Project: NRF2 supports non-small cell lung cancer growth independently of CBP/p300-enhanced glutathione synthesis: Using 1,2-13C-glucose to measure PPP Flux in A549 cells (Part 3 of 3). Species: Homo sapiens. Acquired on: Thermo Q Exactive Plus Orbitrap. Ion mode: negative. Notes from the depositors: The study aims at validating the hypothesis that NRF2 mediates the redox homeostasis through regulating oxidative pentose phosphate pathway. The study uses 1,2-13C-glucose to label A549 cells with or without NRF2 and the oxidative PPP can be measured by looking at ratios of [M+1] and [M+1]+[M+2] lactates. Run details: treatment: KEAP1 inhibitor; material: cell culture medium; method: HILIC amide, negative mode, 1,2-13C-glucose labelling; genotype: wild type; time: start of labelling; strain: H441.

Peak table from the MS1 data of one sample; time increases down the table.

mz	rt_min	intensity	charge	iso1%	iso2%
342.078	2.18	1.9e5	-	-	-
243.027	2.18	1.9e5	-	-	-
327.067	2.18	1.8e5	-	-	-
277.033	2.18	1.7e5	-	-	-
176.960	2.18	1.7e5	-	-	-
150.886	2.18	1.5e5	-	-	-
150.889	2.18	1.4e5	-	-	-
159.844	2.18	1.0e5	-	-	-
210.842	2.18	8.2e4	-	-	-
161.935	2.18	7.8e4	-	-	-
174.963	2.18	5.1e5	-	-	-
162.842	2.18	3.2e5	-	-	-
300.068	2.18	2.7e5	-	-	-
222.968	2.18	2.7e5	-	-	-
271.041	2.18	2.5e5	-	-	-
173.828	2.18	2.2e5	-	-	-
373.102	2.18	1.5e5	-	-	-
134.842	2.18	1.4e5	-	-	-
166.835	2.18	1.3e5	-	-	-
202.828	2.18	1.2e5	-	-	-
469.141	2.18	1.1e5	-	-	-
262.784	2.18	9.0e4	-	-	-
309.101	2.18	8.7e4	-	-	-
173.003	2.18	9.9e5	-	-	-
310.036	2.18	8.5e5	1	14	-
276.978	2.18	4.0e5	1	19	-
175.001	2.18	3.6e5	-	-	-
164.839	2.18	2.8e5	-	-	-
243.046	2.18	2.2e5	-	-	-
134.899	2.18	1.9e5	-	-	-
168.835	2.18	1.7e5	-	-	-
152.883	2.18	1.6e5	-	-	-
158.039	2.18	1.0e5	-	-	-
295.085	2.18	9.8e4	-	-	-
190.036	2.19	6.7e5	1	9	21
181.061	2.19	3.7e5	-	-	-
258.046	2.19	2.2e5	-	-	-
230.035	2.19	2.0e5	-	-	-
245.034	2.19	1.7e5	-	-	-
122.975	2.19	1.5e5	-	-	-
201.036	2.19	1.5e5	-	-	-
176.038	2.19	1.4e5	-	-	-
242.103	2.19	1.3e5	-	-	-
259.050	2.19	1.2e5	-	-	-
219.054	2.19	1.1e5	-	-	-
329.153	2.19	1.1e5	-	-	-
314.084	2.19	1.1e5	-	-	-
137.986	2.19	1.0e5	-	-	-
159.029	2.19	8.3e4	-	-	-
289.071	2.19	7.8e4	-	-	-
196.909	2.19	7.6e4	-	-	-
243.087	2.19	7.3e4	-	-	-
299.072	2.19	7.3e4	-	-	-
317.065	2.19	7.1e4	-	-	-
119.946	2.19	6.5e5	-	-	-
121.943	2.19	2.5e5	-	-	-
196.903	2.19	2.4e5	-	-	-
293.176	2.19	2.1e5	-	-	-
357.240	2.19	1.8e5	-	-	-
119.975	2.19	1.6e5	-	-	-
187.047	2.19	1.5e5	-	-	-
96.969	2.19	1.4e5	-	-	-
186.924	2.19	1.4e5	-	-	-
277.096	2.19	1.2e5	-	-	-
248.998	2.19	1.1e5	-	-	-
277.007	2.19	1.0e5	-	-	-
241.050	2.19	1.0e5	-	-	-
329.065	2.19	1.0e5	-	-	-
362.980	2.19	9.9e4	-	-	-
273.038	2.19	9.9e4	-	-	-
284.775	2.19	8.9e4	-	-	-
393.216	2.19	8.8e4	-	-	-
186.113	2.19	8.3e4	-	-	-
201.076	2.19	7.6e4	-	-	-
186.077	2.19	7.5e4	-	-	-
406.987	2.19	7.3e4	-	-	-
134.896	2.20	3.4e5	-	-	-
191.049	2.20	2.2e5	-	-	-
129.018	2.20	1.4e5	-	-	-
144.040	2.20	1.3e5	-	-	-
125.899	2.20	1.3e5	-	-	-
257.819	2.20	1.2e5	-	-	-
237.952	2.20	8.3e4	-	-	-
213.879	2.21	1.8e5	-	-	-
255.822	2.21	1.1e5	-	-	-
294.982	2.21	8.3e4	-	-	-
236.953	2.22	6.0e5	-	-	-
248.846	2.22	4.9e5	-	-	-
177.902	2.22	8.4e4	-	-	-
161.913	2.22	2.0e5	-	-	-
253.217	2.22	1.3e5	-	-	-
225.926	2.22	9.3e4	-	-	-
220.995	2.22	7.8e4	-	-	-
117.928	2.22	6.9e5	-	-	-
248.948	2.22	9.1e4	-	-	-
257.239	2.22	8.6e4	-	-	-
119.016	2.23	1.0e6	-	-	-
121.051	2.23	7.7e4	-	-	-
125.899	2.23	1.2e5	-	-	-
129.990	2.23	1.1e5	-	-	-
351.221	2.23	9.6e4	-	-	-
168.992	2.24	7.6e4	-	-	-
82.040	2.25	9.9e4	-	-	-
113.060	2.25	7.3e4	-	-	-
116.933	2.25	2.4e5	-	-	-
243.160	2.25	1.4e5	-	-	-
92.024	2.25	1.3e5	-	-	-
116.971	2.25	1.4e5	-	-	-
390.848	2.25	9.3e4	-	-	-
297.244	2.25	8.7e4	-	-	-
196.853	2.25	8.2e4	-	-	-
135.970	2.26	9.2e5	-	-	-
127.000	2.26	8.7e5	-	-	-
249.100	2.26	4.9e5	-	-	-
145.086	2.26	7.2e4	-	-	-
383.881	2.26	2.5e5	-	-	-
204.077	2.26	7.6e4	-	-	-
287.984	2.26	7.4e4	-	-	-
208.072	2.26	7.4e4	-	-	-
60.031	2.27	1.5e5	-	-	-
268.094	2.28	7.5e4	-	-	-
248.948	2.29	9.9e4	-	-	-
298.060	2.29	9.2e4	-	-	-
127.000	2.29	9.1e5	1	5	-
112.984	2.29	5.4e5	-	-	-
337.906	2.29	4.8e5	-	-	-
381.882	2.29	3.1e5	-	-	-
101.034	2.29	1.3e5	-	-	-
200.999	2.29	7.9e4	-	-	-
339.904	2.30	2.7e5	-	-	-
127.000	2.30	9.5e5	-	-	-
248.952	2.30	1.3e5	-	-	-
392.847	2.30	1.1e5	-	-	-
147.962	2.30	7.4e4	-	-	-
117.927	2.31	5.2e5	-	-	-
248.846	2.31	4.6e5	-	-	-
61.019	2.31	1.5e5	-	-	-
417.213	2.31	9.2e4	-	-	-
194.855	2.31	8.4e4	-	-	-
266.078	2.31	8.2e4	-	-	-
119.016	2.31	1.0e6	-	-	-
146.907	2.31	1.6e5	-	-	-
346.260	2.31	9.4e4	-	-	-
135.030	2.32	1.9e5	-	-	-
279.039	2.32	1.5e5	-	-	-
240.036	2.32	1.3e5	-	-	-
116.971	2.32	1.0e5	-	-	-
125.899	2.32	1.1e5	-	-	-
251.059	2.32	1.1e5	-	-	-
253.075	2.32	1.0e5	-	-	-
306.058	2.33	1.6e5	-	-	-
125.899	2.35	8.1e4	-	-	-
126.904	2.36	1.6e5	-	-	-
127.000	2.37	8.6e5	-	-	-
112.050	2.37	4.7e5	-	-	-
148.906	2.38	8.1e4	-	-	-
249.100	2.38	4.1e5	-	-	-
61.020	2.38	1.5e5	-	-	-
125.899	2.39	1.0e5	-	-	-
127.000	2.39	9.3e5	-	-	-
216.981	2.40	3.0e5	-	-	-
153.030	2.40	1.1e5	-	-	-
248.998	2.40	8.6e4	-	-	-
142.040	2.40	9.9e4	-	-	-
119.016	2.41	1.1e6	-	-	-
115.039	2.41	5.5e5	1	7	-
249.109	2.41	1.1e5	-	-	-
85.998	2.41	1.5e5	-	-	-
155.107	2.41	1.0e5	-	-	-
143.063	2.42	1.1e5	-	-	-
222.090	2.42	1.0e5	-	-	-
119.016	2.43	1.0e6	-	-	-
146.907	2.43	1.6e5	-	-	-
248.994	2.43	9.4e4	-	-	-
248.846	2.43	3.8e5	-	-	-
354.086	2.43	1.1e5	-	-	-
101.023	2.46	1.0e6	-	-	-
123.055	2.46	3.1e5	-	-	-
249.100	2.48	3.7e5	-	-	-
526.165	2.48	9.5e4	-	-	-
119.016	2.48	1.1e6	-	-	-
248.843	2.49	2.5e5	-	-	-
173.045	2.49	9.8e4	-	-	-
105.045	2.49	7.6e4	-	-	-
95.979	2.49	7.4e4	-	-	-
116.971	2.50	1.3e5	-	-	-
125.899	2.50	1.0e5	-	-	-
209.949	2.50	7.7e4	-	-	-
248.849	2.50	2.8e5	-	-	-
226.083	2.51	1.0e5	-	-	-
187.060	2.51	2.7e5	-	-	-
132.953	2.51	8.7e4	-	-	-
249.002	2.51	7.7e4	-	-	-
125.899	2.52	1.2e5	-	-	-
62.003	2.53	1.7e5	-	-	-
239.201	2.54	8.1e4	-	-	-
119.016	2.54	1.1e6	-	-	-
82.029	2.55	1.6e5	-	-	-
136.025	2.55	8.9e4	-	-	-
179.037	2.56	8.1e5	-	-	-
123.055	2.56	2.8e5	-	-	-
101.060	2.56	2.3e5	-	-	-
173.081	2.57	7.4e4	-	-	-
127.000	2.58	1.1e6	-	-	-
248.846	2.58	3.4e5	-	-	-
220.032	2.58	1.5e5	-	-	-
157.036	2.59	9.5e5	1	6	-
129.091	2.59	3.5e5	-	-	-
114.030	2.59	7.9e4	-	-	-
119.016	2.59	1.1e6	-	-	-
357.062	2.59	2.4e5	1	26	-
91.029	2.60	7.0e5	-	-	-
242.043	2.60	5.2e5	-	-	-
131.025	2.60	1.1e5	-	-	-
141.091	2.60	7.4e4	-	-	-
135.970	2.61	7.0e5	-	-	-
159.914	2.61	7.8e4	-	-	-
179.037	2.62	8.9e5	-	-	-
125.899	2.62	1.2e5	-	-	-
229.144	2.62	8.1e4	-	-	-
215.023	2.62	7.4e5	-	-	-
217.020	2.62	2.8e5	-	-	-
181.071	2.62	1.7e5	-	-	-
173.045	2.62	9.4e4	-	-	-
179.046	2.62	1.2e5	-	-	-
116.971	2.64	1.1e5	-	-	-
119.016	2.64	1.1e6	-	-	-
249.100	2.64	3.3e5	-	-	-
300.182	2.64	2.8e5	1	18	-
99.019	2.64	1.0e5	-	-	-
122.035	2.64	8.7e4	-	-	-
136.060	2.65	5.6e5	-	-	-
131.070	2.66	1.2e5	-	-	-
187.060	2.66	1.1e5	-	-	-
125.899	2.68	1.0e5	-	-	-
121.029	2.69	3.3e5	-	-	-
171.077	2.69	1.7e5	-	-	-
326.092	2.69	8.7e4	-	-	-
215.067	2.69	9.7e5	1	10	-
118.029	2.69	2.0e5	-	-	-
300.067	2.69	1.1e5	-	-	-
127.000	2.70	1.1e6	-	-	-
248.846	2.70	3.2e5	-	-	-
119.016	2.70	1.2e6	-	-	-
135.970	2.71	8.0e5	-	-	-
151.025	2.71	8.0e5	1	7	-
288.909	2.71	1.7e5	-	-	-
248.952	2.71	7.8e4	-	-	-
325.089	2.72	5.2e5	-	-	-
103.039	2.72	2.9e5	-	-	-
116.933	2.72	2.1e5	-	-	-
116.971	2.72	1.2e5	-	-	-
214.021	2.72	1.3e5	-	-	-
298.070	2.73	2.1e5	-	-	-
134.894	2.74	4.9e5	-	-	-
189.040	2.74	1.1e5	-	-	-
146.907	2.74	1.9e5	-	-	-
125.899	2.75	1.3e5	-	-	-
286.912	2.75	3.4e5	-	-	-
172.097	2.75	2.1e5	-	-	-
116.971	2.75	1.2e5	-	-	-
125.899	2.77	8.4e4	-	-	-
116.933	2.77	2.2e5	-	-	-
249.100	2.78	2.8e5	-	-	-
61.020	2.78	1.3e5	-	-	-
61.019	2.79	1.4e5	-	-	-
142.974	2.79	1.3e5	-	-	-
187.009	2.79	1.3e5	-	-	-
105.018	2.79	1.5e5	-	-	-
91.002	2.79	1.4e5	-	-	-
202.987	2.80	1.3e6	-	-	-
140.985	2.80	7.2e5	-	-	-
188.971	2.80	3.0e5	-	-	-
144.922	2.80	1.5e5	-	-	-
125.899	2.80	1.2e5	-	-	-
112.984	2.80	6.3e5	-	-	-
100.932	2.80	5.4e5	-	-	-
225.113	2.80	3.9e5	1	13	-
165.022	2.80	1.6e5	-	-	-
95.975	2.81	1.1e5	-	-	-
60.019	2.81	2.3e5	-	-	-
127.947	2.81	8.0e4	-	-	-
119.946	2.82	3.0e5	-	-	-
86.023	2.82	1.2e5	-	-	-
179.037	2.83	9.1e5	-	-	-
95.980	2.83	8.7e4	-	-	-
123.901	2.84	3.3e5	-	-	-
60.031	2.84	1.5e5	-	-	-
91.049	2.85	6.7e5	-	-	-
116.971	2.85	1.2e5	-	-	-
309.033	2.85	1.2e5	-	-	-
217.071	2.85	1.1e5	-	-	-
134.063	2.85	1.9e5	-	-	-
220.045	2.85	1.0e5	-	-	-
117.928	2.86	8.5e5	-	-	-
125.899	2.86	1.4e5	-	-	-
129.029	2.86	2.2e5	-	-	-
248.846	2.88	2.7e5	-	-	-
99.008	2.88	1.1e5	-	-	-
119.016	2.88	1.2e6	-	-	-
192.883	2.88	1.3e5	-	-	-
248.994	2.88	8.5e4	-	-	-
125.899	2.90	1.4e5	-	-	-
91.029	2.91	5.3e5	-	-	-
99.008	2.91	1.2e5	-	-	-
249.100	2.91	2.7e5	-	-	-
116.933	2.92	2.2e5	-	-	-
144.029	2.92	2.2e5	-	-	-
179.037	2.93	1.0e6	-	-	-
128.009	2.93	8.9e4	-	-	-
248.956	2.93	1.4e5	-	-	-
215.128	2.93	1.1e5	-	-	-
281.099	2.95	1.8e5	-	-	-
125.899	2.95	1.7e5	-	-	-
152.046	2.95	8.3e4	-	-	-
218.103	2.96	5.0e5	1	12	-
145.050	2.96	1.8e5	-	-	-
183.015	2.96	3.1e5	-	-	-
61.971	2.96	1.7e5	-	-	-
289.102	2.98	9.2e5	1	15	-
333.092	2.98	3.3e5	1	20	-
126.019	2.98	8.6e4	-	-	-
117.928	2.98	9.8e5	-	-	-
91.029	2.98	6.3e5	1	6	-
123.901	2.98	4.5e5	-	-	-
154.946	2.98	3.3e5	-	-	-
317.124	2.98	7.1e4	-	-	-
211.170	2.99	8.8e4	-	-	-
307.112	2.99	1.8e5	-	-	-
110.035	2.99	1.6e5	-	-	-
125.899	2.99	1.6e5	-	-	-
99.925	3.00	1.3e5	-	-	-
128.009	3.00	8.1e4	-	-	-
119.016	3.01	1.2e6	-	-	-
116.923	3.02	7.2e4	-	-	-
117.928	3.02	1.0e6	-	-	-
174.001	3.02	9.7e4	-	-	-
171.027	3.02	2.5e5	-	-	-
201.037	3.02	8.0e4	-	-	-
99.924	3.03	1.4e5	-	-	-
129.018	3.03	7.4e4	-	-	-
116.933	3.04	2.3e5	-	-	-
267.233	3.04	8.1e4	-	-	-
159.058	3.04	3.4e5	-	-	-
125.899	3.04	1.6e5	-	-	-
202.997	3.04	8.4e4	-	-	-
248.994	3.05	8.2e4	-	-	-
141.070	3.05	7.5e4	-	-	-
217.011	3.06	1.4e5	-	-	-
144.066	3.07	1.3e5	-	-	-
262.989	3.07	1.0e5	-	-	-
247.014	3.07	9.0e4	-	-	-
117.928	3.08	1.0e6	-	-	-
125.899	3.08	1.9e5	-	-	-
171.946	3.08	1.4e5	-	-	-
190.883	3.08	1.3e5	-	-	-
119.016	3.09	1.3e6	-	-	-
116.971	3.09	1.0e5	-	-	-
121.040	3.09	2.6e5	-	-	-
341.084	3.09	8.3e4	-	-	-
243.062	3.10	1.5e5	-	-	-
248.845	3.10	2.5e5	-	-	-
369.097	3.10	1.2e5	-	-	-
102.018	3.10	8.3e4	-	-	-
119.016	3.11	1.3e6	-	-	-
127.000	3.11	1.3e6	-	-	-
121.040	3.11	3.4e5	-	-	-
129.018	3.11	7.4e4	-	-	-
88.003	3.12	2.0e5	-	-	-
141.022	3.12	7.3e4	-	-	-
130.086	3.13	7.3e5	-	-	-
116.933	3.13	2.4e5	-	-	-
201.113	3.13	1.4e5	-	-	-
60.031	3.13	1.2e5	-	-	-
96.969	3.13	1.2e5	-	-	-
151.060	3.13	8.4e4	-	-	-
139.025	3.14	1.2e5	-	-	-
249.097	3.14	2.0e5	-	-	-
128.034	3.14	1.9e5	-	-	-
60.031	3.14	1.4e5	-	-	-
184.958	3.14	7.8e4	-	-	-
283.078	3.14	7.4e4	-	-	-
116.923	3.14	7.2e4	-	-	-
117.928	3.15	1.1e6	-	-	-
164.071	3.15	1.1e6	1	11	-
171.065	3.15	4.2e5	-	-	-
89.022	3.15	9.6e4	-	-	-
192.911	3.15	2.1e5	-	-	-
99.925	3.15	1.6e5	-	-	-
116.034	3.15	8.7e4	-	-	-
200.986	3.15	7.4e4	-	-	-
248.847	3.16	2.4e5	-	-	-
187.097	3.16	1.8e5	-	-	-
125.899	3.16	1.6e5	-	-	-
117.928	3.17	1.2e6	-	-	-
127.025	3.17	1.2e5	-	-	-
212.090	3.17	2.5e5	-	-	-
116.971	3.17	8.9e4	-	-	-
125.899	3.18	1.5e5	-	-	-
116.923	3.18	7.4e4	-	-	-
